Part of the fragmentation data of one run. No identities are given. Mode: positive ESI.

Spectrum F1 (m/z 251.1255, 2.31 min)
mass = [84.9601, 91.9128, 232.9270, 251.1248]
i = [731, 712, 1049, 10000]

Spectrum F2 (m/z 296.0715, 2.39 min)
mass = [63.0387, 75.8948, 86.0962, 120.9427, 141.0506, 172.0946, 176.1425, 181.9856, 232.9277, 264.0832, 274.6997, 279.1208, 296.0697]
i = [449, 411, 489, 500, 428, 507, 1077, 2264, 741, 656, 483, 601, 10000]

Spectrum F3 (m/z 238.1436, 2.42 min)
mass = [51.0784, 84.8698, 84.9596, 112.0011, 125.9740, 176.1430, 208.1321, 238.1434]
i = [204, 236, 499, 241, 259, 1766, 2688, 10000]

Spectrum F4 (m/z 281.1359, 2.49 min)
mass = [70.0651, 72.0809, 84.0811, 281.1353]
i = [834, 1172, 865, 10000]

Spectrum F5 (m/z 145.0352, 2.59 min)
mass = [84.9597, 97.0075, 104.0086, 117.0699, 121.9659, 122.0190, 145.0352]
i = [1011, 735, 306, 411, 314, 10000, 268]

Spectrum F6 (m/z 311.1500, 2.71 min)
mass = [78.9747, 120.0807, 183.8691, 198.1021]
i = [8224, 10000, 9671, 9014]

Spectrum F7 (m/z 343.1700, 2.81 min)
mass = [70.0652, 72.0811, 84.0805, 86.0963, 91.9119, 143.1175, 183.1495, 193.2238, 229.1546, 299.1482, 325.1610, 343.1730]
i = [4150, 947, 402, 1754, 907, 569, 487, 445, 537, 547, 1720, 10000]

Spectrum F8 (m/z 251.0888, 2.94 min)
mass = [56.0319, 59.0496, 84.9594, 232.9292, 251.0886]
i = [294, 491, 412, 605, 10000]

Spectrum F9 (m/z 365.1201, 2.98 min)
mass = [70.0654, 72.0810, 93.0035, 120.0804, 143.1788, 188.0374, 220.0095, 221.0130, 244.0990, 276.0718, 277.0748, 330.1849, 346.8840]
i = [221, 546, 233, 259, 262, 253, 10000, 414, 1417, 8584, 551, 241, 283]

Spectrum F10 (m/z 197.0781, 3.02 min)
mass = [56.9652, 65.0341, 81.0698, 83.1059, 91.0542, 113.9635, 129.9243, 137.0595, 166.0499, 174.9848, 197.0799]
i = [415, 405, 416, 536, 10000, 485, 439, 1747, 610, 2429, 766]

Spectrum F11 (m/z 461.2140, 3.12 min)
mass = [64.9775, 70.0653, 84.0809, 86.0966, 104.1066, 129.1024, 146.0019, 292.6942, 353.2421, 376.2739, 461.2206]
i = [563, 1379, 947, 1237, 1395, 667, 668, 810, 721, 641, 10000]

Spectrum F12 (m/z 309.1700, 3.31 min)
mass = [119.0359, 153.0406, 168.0384, 211.0297, 291.1550, 309.1667]
i = [564, 2786, 504, 894, 840, 10000]

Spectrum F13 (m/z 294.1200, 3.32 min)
mass = [52.3534, 91.9591, 137.0459]
i = [698, 864, 10000]

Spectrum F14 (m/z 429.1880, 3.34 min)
mass = [70.0655, 86.0963, 110.0709, 129.1031, 352.8309, 429.1878]
i = [453, 1490, 400, 408, 386, 10000]

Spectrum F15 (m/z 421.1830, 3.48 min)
mass = [92.9985, 309.6747, 402.0557]
i = [10000, 9773, 9267]

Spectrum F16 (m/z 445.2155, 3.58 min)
mass = [53.9694, 70.0653, 86.0963, 265.3307]
i = [4486, 10000, 7118, 6555]

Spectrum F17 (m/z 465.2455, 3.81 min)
mass = [104.1069, 144.1868, 184.0731, 210.7735, 222.1075, 465.2460]
i = [577, 329, 526, 297, 313, 10000]

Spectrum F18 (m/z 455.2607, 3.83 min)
mass = [54.0436, 102.9116, 146.1799, 214.9651, 430.9969, 437.2164, 455.2651]
i = [567, 791, 741, 726, 734, 1575, 10000]

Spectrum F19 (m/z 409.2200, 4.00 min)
mass = [280.1009, 398.7279, 409.2176]
i = [2595, 630, 10000]

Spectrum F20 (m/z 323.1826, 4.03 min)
mass = [62.9883, 71.0855, 71.9570, 153.9060, 231.1399, 263.1180, 265.0963, 269.7197, 291.1131, 305.1743, 323.1829]
i = [684, 798, 582, 665, 805, 683, 1685, 741, 3784, 729, 10000]

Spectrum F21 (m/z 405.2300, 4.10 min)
mass = [83.8963, 97.1209, 129.0544, 137.0597, 184.0728, 244.9372, 320.1700, 405.2325]
i = [413, 421, 1711, 478, 522, 427, 480, 10000]

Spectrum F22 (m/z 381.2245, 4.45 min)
mass = [67.0545, 71.0855, 97.0645, 99.0801, 101.0597, 107.0488, 129.0542, 133.0647, 135.0436, 137.0952, 163.0746, 173.0960, 184.0729, 219.1375, 279.3219, 331.1902, 363.2180, 381.2255]
i = [232, 416, 309, 496, 530, 446, 528, 248, 270, 233, 234, 224, 250, 362, 258, 356, 514, 10000]

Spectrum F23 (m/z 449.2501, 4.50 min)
mass = [50.7898, 56.1783, 65.9350, 67.3766, 69.3056, 186.6476, 449.2511]
i = [133, 150, 167, 133, 152, 191, 10000]

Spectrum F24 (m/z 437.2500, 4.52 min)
mass = [129.0718, 142.8587, 161.8157, 253.0161, 361.3443, 419.2016, 437.2519]
i = [203, 241, 208, 255, 227, 493, 10000]

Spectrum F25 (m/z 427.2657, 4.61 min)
mass = [72.8793, 83.9383, 96.0220, 152.0218, 205.1194, 266.8206, 357.9204, 427.2650]
i = [109, 120, 119, 124, 134, 134, 129, 10000]

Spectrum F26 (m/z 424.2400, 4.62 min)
mass = [69.9136, 93.0699, 158.0896, 424.2382]
i = [236, 281, 282, 10000]

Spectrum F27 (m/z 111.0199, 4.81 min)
mass = [55.0183, 55.0546, 56.9651, 69.0700, 69.9342, 70.9420, 70.9581, 77.9985, 78.9990, 83.0494, 87.0040, 88.0042, 88.9523, 89.0019, 97.0094, 98.0069]
i = [249, 531, 233, 205, 809, 3267, 869, 737, 464, 376, 3418, 10000, 1302, 2330, 4941, 800]

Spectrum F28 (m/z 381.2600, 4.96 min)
mass = [95.0855, 99.9215, 101.0597, 129.0546, 137.0602, 381.2623]
i = [205, 166, 257, 166, 194, 10000]

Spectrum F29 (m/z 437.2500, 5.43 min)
mass = [76.9173, 124.0816, 184.0721, 373.4227, 405.2233, 411.8763, 437.2500]
i = [569, 585, 1036, 719, 976, 676, 10000]

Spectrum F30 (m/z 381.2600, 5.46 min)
mass = [149.1096, 216.8279, 224.0894, 312.6742, 381.2628]
i = [188, 177, 167, 180, 10000]

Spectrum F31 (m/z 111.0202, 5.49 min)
mass = [55.0546, 69.0701, 69.9341, 70.9420, 70.9580, 72.9373, 77.9988, 87.0040, 88.0042, 88.9522, 89.0019, 93.0698, 96.0090, 97.0094, 98.0072, 106.0144]
i = [383, 311, 443, 3672, 679, 339, 801, 5317, 10000, 1242, 2554, 246, 324, 4270, 790, 249]

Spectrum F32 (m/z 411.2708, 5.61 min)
mass = [86.0966, 104.1065, 184.0727, 411.2712]
i = [421, 589, 1672, 10000]

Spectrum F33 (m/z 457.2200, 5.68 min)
mass = [64.9368, 73.9091, 86.0967, 87.9192, 183.8734, 184.0731, 393.1669, 457.2143]
i = [642, 596, 767, 592, 788, 4292, 4180, 10000]

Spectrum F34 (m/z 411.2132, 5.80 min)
mass = [131.0498, 150.8339, 184.0717, 321.2511, 411.2146]
i = [340, 384, 421, 351, 10000]

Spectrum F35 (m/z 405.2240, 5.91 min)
mass = [54.0500, 73.0649, 82.1133, 138.9887, 184.0734, 224.0258, 289.7270, 405.2211]
i = [367, 401, 410, 527, 596, 496, 462, 10000]

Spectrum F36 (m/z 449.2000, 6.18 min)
mass = [59.0459, 70.9657, 71.0857, 79.0542, 136.9308, 137.0594, 154.9414, 172.9521, 184.0732, 190.9628, 192.9570, 210.9678, 212.9836, 228.9783, 246.9892, 333.3376, 375.1610, 393.1694, 431.1864, 449.1968]
i = [169, 168, 197, 231, 1735, 473, 5103, 5898, 1149, 1357, 749, 4661, 286, 3611, 434, 217, 255, 668, 1510, 10000]

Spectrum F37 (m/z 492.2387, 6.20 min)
mass = [63.9627, 71.0854, 81.0699, 86.0964, 104.1066, 132.0022, 136.9309, 154.9417, 172.9523, 184.0730, 190.9626, 197.9832, 210.9679, 214.9983, 228.9777, 234.2761, 393.1717, 431.1865, 449.1973, 450.1992, 492.2388]
i = [433, 435, 550, 465, 452, 468, 1799, 3591, 4429, 570, 562, 805, 3203, 453, 1727, 486, 572, 1099, 10000, 717, 1074]

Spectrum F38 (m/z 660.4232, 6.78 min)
mass = [86.0965, 125.0002, 146.9817, 184.0732, 477.3553]
i = [2401, 480, 1082, 10000, 738]

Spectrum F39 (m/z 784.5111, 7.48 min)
mass = [86.0964, 106.1073, 146.9818, 184.0733, 328.7375, 401.8037, 407.3935, 563.6910]
i = [5327, 680, 1605, 10000, 656, 866, 721, 788]

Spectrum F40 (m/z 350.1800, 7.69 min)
mass = [72.9374, 100.9156, 125.8371, 128.9629, 135.0121, 210.2493, 246.1368, 305.1189, 307.1347, 308.1440, 309.1503, 310.1533, 327.1614, 328.1654]
i = [412, 298, 361, 382, 307, 328, 376, 709, 6050, 410, 10000, 1383, 9858, 704]

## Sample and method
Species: Mus musculus
MS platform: Q Exactive
Preparation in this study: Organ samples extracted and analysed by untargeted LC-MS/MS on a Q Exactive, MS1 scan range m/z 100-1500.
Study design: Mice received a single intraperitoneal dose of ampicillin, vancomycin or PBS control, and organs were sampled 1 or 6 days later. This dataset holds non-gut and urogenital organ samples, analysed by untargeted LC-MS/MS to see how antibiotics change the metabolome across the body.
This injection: material: thymus; sex: female
Dataset: ABX 3D Mouse Plates 22-28
